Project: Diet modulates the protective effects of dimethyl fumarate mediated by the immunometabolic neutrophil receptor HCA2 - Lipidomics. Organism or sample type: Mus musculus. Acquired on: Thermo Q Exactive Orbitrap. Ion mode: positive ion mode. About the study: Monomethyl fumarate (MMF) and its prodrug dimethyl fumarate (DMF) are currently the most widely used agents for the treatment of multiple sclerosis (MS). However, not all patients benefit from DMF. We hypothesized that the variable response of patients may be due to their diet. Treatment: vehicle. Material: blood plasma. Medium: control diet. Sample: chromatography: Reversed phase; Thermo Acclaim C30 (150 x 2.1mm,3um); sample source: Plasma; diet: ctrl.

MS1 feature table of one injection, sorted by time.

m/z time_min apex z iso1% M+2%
383.2014 2.25 2.5e5 - - -
856.5491 2.25 2.2e5 - - -
540.3030 2.28 6.1e6 1 29 -
739.4927 2.28 2.1e6 1 50 11
481.2297 2.28 2.0e6 1 20 -
556.2769 2.28 1.5e6 1 26 16
500.3106 2.28 1.2e6 1 39 -
450.2951 2.28 8.4e5 - - -
431.2141 2.28 7.9e5 - - -
755.4674 2.28 6.8e5 - - -
936.8321 2.28 4.5e5 - - -
903.0563 2.28 4.1e5 - - -
928.5774 2.28 3.4e5 - - -
869.7871 2.28 3.2e5 - - -
530.3207 2.28 3.0e5 - - -
826.9976 2.28 2.4e5 - - -
903.3090 2.28 2.2e5 - - -
859.2827 2.28 2.1e5 - - -
490.2875 2.32 3.3e6 1 23 -
506.2616 2.32 9.3e5 - - -
506.3212 2.32 8.6e5 - - -
643.2816 2.32 8.1e5 - - -
361.2714 2.32 5.3e5 - - -
937.0845 2.32 4.5e5 - - -
665.2636 2.32 4.0e5 - - -
837.0195 2.32 3.6e5 - - -
936.0763 2.32 3.5e5 - - -
881.0446 2.32 3.2e5 - - -
476.2743 2.32 3.1e5 - - -
816.8433 2.32 2.6e5 - - -
603.2890 2.35 2.0e6 - - -
621.2996 2.35 1.5e6 1 35 -
398.3237 2.35 8.0e5 - - -
970.1023 2.35 5.0e5 - - -
606.2921 2.39 1.1e7 1 35 -
1083.6323 2.39 7.8e6 1 44 -
531.2450 2.39 6.5e6 1 45 -
516.3030 2.39 5.9e6 1 29 -
532.2764 2.39 1.7e6 - - -
457.2297 2.39 1.5e6 - - -
1035.6332 2.43 4.2e6 1 52 -
476.3110 2.43 3.2e6 - - -
1059.6319 2.43 2.9e6 - - -
1013.6514 2.46 1.1e7 - - -
1037.6511 2.46 1.0e7 1 77 -
550.3259 2.46 9.8e6 1 44 -
568.2902 2.46 3.6e6 - - -
869.5412 2.46 2.4e6 - - -
512.3318 2.51 8.2e6 - - -
526.2898 2.51 5.5e6 - - -
582.2912 2.51 4.6e6 - - -
899.5628 2.51 2.3e6 - - -
1628.9749 2.57 5.4e6 - - -
1101.6225 2.57 4.1e6 - - -
1582.9908 2.61 7.0e6 1 62 -
337.2711 2.61 2.5e6 - - -
1604.9781 2.64 8.0e6 1 99 75
502.2894 2.64 5.7e6 - - -
1558.9966 2.64 5.7e6 1 79 -
520.2961 2.68 1.0e7 - - -
1580.9777 2.71 1.2e7 1 102 -
1001.6516 2.71 8.1e6 1 60 -
1077.6216 2.71 7.3e6 1 60 -
1321.8142 2.71 7.0e6 2 101 -
1062.1495 2.71 3.7e6 - - -
478.2897 2.73 1.0e7 1 30 -
974.5993 2.73 7.6e6 1 51 -
298.3446 2.73 4.4e6 - - -
997.6187 2.73 3.3e6 - - -
483.2449 2.76 1.3e7 1 27 -
558.2919 2.76 7.8e6 1 29 -
399.2069 2.76 3.6e6 - - -
1129.6340 2.76 2.9e6 - - -
1027.6630 2.79 2.3e6 - - -
789.4963 2.79 2.2e6 - - -
1112.6665 2.79 1.3e6 - - -
767.2325 2.81 2.5e6 2 54 -
1049.6460 2.81 1.9e6 - - -
530.3174 2.81 1.8e6 - - -
881.5473 2.81 9.1e5 - - -
993.6189 2.81 7.0e5 - - -
778.2391 2.84 3.0e6 2 59 -
789.2457 2.84 2.8e6 2 87 -
1075.6630 2.84 1.6e6 - - -
893.5558 2.84 1.5e6 - - -
678.9285 2.84 1.1e6 - - -
1031.9755 2.84 8.4e5 - - -
1091.6947 2.88 4.7e6 1 70 -
528.3407 2.88 4.4e6 - - -
723.4579 2.88 3.8e6 - - -
723.2068 2.88 3.8e6 2 61 -
400.3388 2.88 3.7e6 - - -
756.4765 2.88 3.4e6 - - -
778.4897 2.88 3.1e6 2 55 -
800.5024 2.88 3.0e6 - - -
1113.6769 2.88 2.9e6 1 55 -
915.9176 2.88 2.8e6 - - -
756.7278 2.88 2.6e6 - - -
811.2579 2.88 2.4e6 - - -
1025.6462 2.88 2.4e6 - - -
988.2845 2.88 2.3e6 - - -
973.9465 2.88 2.2e6 - - -
987.2793 2.88 2.2e6 - - -
734.9684 2.88 2.2e6 - - -
584.3065 2.88 2.1e6 - - -
1022.6329 2.88 1.9e6 - - -
586.3054 2.88 1.5e6 - - -
1002.6252 2.88 1.5e6 - - -
788.9947 2.88 1.4e6 - - -
963.9322 2.88 1.4e6 - - -
1016.9659 2.88 1.4e6 - - -
978.2715 2.88 1.2e6 - - -
688.4418 2.88 1.1e6 - - -
861.5400 2.88 1.1e6 - - -
846.5308 2.88 7.3e5 - - -
534.2916 2.92 5.8e6 1 25 -
767.4845 2.92 3.8e6 - - -
745.2194 2.92 3.7e6 2 50 -
1081.6341 2.92 3.2e6 - - -
744.9677 2.92 3.2e6 - - -
972.9407 2.92 3.0e6 3 108 -
1558.9930 2.92 2.8e6 - - -
509.2602 2.92 2.4e6 - - -
822.2654 2.92 1.5e6 - - -
811.0078 2.92 1.4e6 - - -
309.2762 2.92 1.2e6 - - -
1002.9592 2.92 1.0e6 - - -
855.5370 2.97 6.7e6 3 87 -
884.5539 2.97 6.4e6 3 175 -
928.5800 2.97 6.0e6 3 134 -
899.2289 2.97 5.6e6 3 180 -
957.9297 2.97 4.3e6 3 130 -
943.2551 2.97 4.3e6 3 135 -
959.2715 2.97 2.6e6 - - -
842.2047 2.97 2.6e6 - - -
712.4518 2.97 2.5e6 2 47 -
700.9432 2.97 2.2e6 - - -
1002.2905 2.97 2.1e6 - - -
690.4378 2.97 1.7e6 - - -
945.2689 2.97 1.3e6 - - -
822.5153 2.97 1.2e6 - - -
913.9046 3.03 7.4e6 3 98 -
869.8786 3.03 7.2e6 3 106 -
459.2447 3.03 7.2e6 1 40 -
840.5279 3.03 5.9e6 3 103 -
811.8455 3.03 4.8e6 - - -
987.6155 3.03 4.4e6 - - -
826.5218 3.03 4.1e6 - - -
849.8634 3.03 3.1e6 - - -
712.2006 3.03 2.8e6 1 69 -
690.1874 3.03 2.2e6 - - -
1026.6534 3.03 2.1e6 - - -
1509.4793 3.07 5.8e6 - - -
1029.6211 3.07 5.2e6 1 74 -
1014.1481 3.07 4.8e6 - - -
426.3543 3.07 3.3e6 - - -
313.2710 3.07 2.4e6 - - -
1486.9938 3.13 1.2e7 1 87 -
1261.3131 3.13 7.9e6 2 119 -
855.2034 3.13 7.2e6 1 53 -
701.4459 3.13 4.5e6 - - -
1296.3068 3.13 3.7e6 - - -
820.5111 3.13 3.0e6 - - -
782.4931 3.13 2.0e6 - - -
825.8524 3.18 4.2e6 3 118 -
900.9071 3.18 2.5e6 - - -
826.8551 3.18 2.5e6 - - -
1318.3145 3.18 1.5e6 - - -
572.3669 3.20 1.1e7 - - -
1534.9915 3.20 9.8e6 1 70 39
796.5019 3.20 3.4e6 3 128 -
454.2894 3.25 1.2e7 - - -
811.1762 3.25 5.4e6 3 118 -
1057.7842 3.25 4.5e6 - - -
781.8261 3.25 2.9e6 - - -
767.1511 3.25 2.6e6 - - -
1055.6337 3.25 1.8e6 - - -
1093.7119 3.25 1.7e6 - - -
339.2866 3.25 1.3e6 - - -
309.2760 3.25 1.3e6 - - -
511.3850 3.28 5.8e6 - - -
1561.0079 3.28 5.4e6 1 126 -
1052.6695 3.28 2.9e6 - - -
1090.6910 3.28 1.8e6 - - -
733.1407 3.31 2.8e6 3 115 -
762.4910 3.31 2.6e6 - - -
747.8164 3.31 2.6e6 3 119 -
1081.6492 3.31 2.1e6 1 97 -
1069.1900 3.31 2.0e6 2 132 -
777.5008 3.31 1.8e6 - - -
752.8121 3.31 1.6e6 - - -
767.8213 3.31 1.5e6 - - -
485.2604 3.36 1.1e7 1 26 -
480.3052 3.36 6.6e6 - - -
551.3773 3.36 6.0e6 1 35 -
487.3491 3.36 5.3e6 1 31 -
560.3072 3.36 5.3e6 - - -
1002.6441 3.36 3.9e6 2 88 -
492.3049 3.36 1.4e6 - - -
636.4175 3.36 1.0e6 - - -
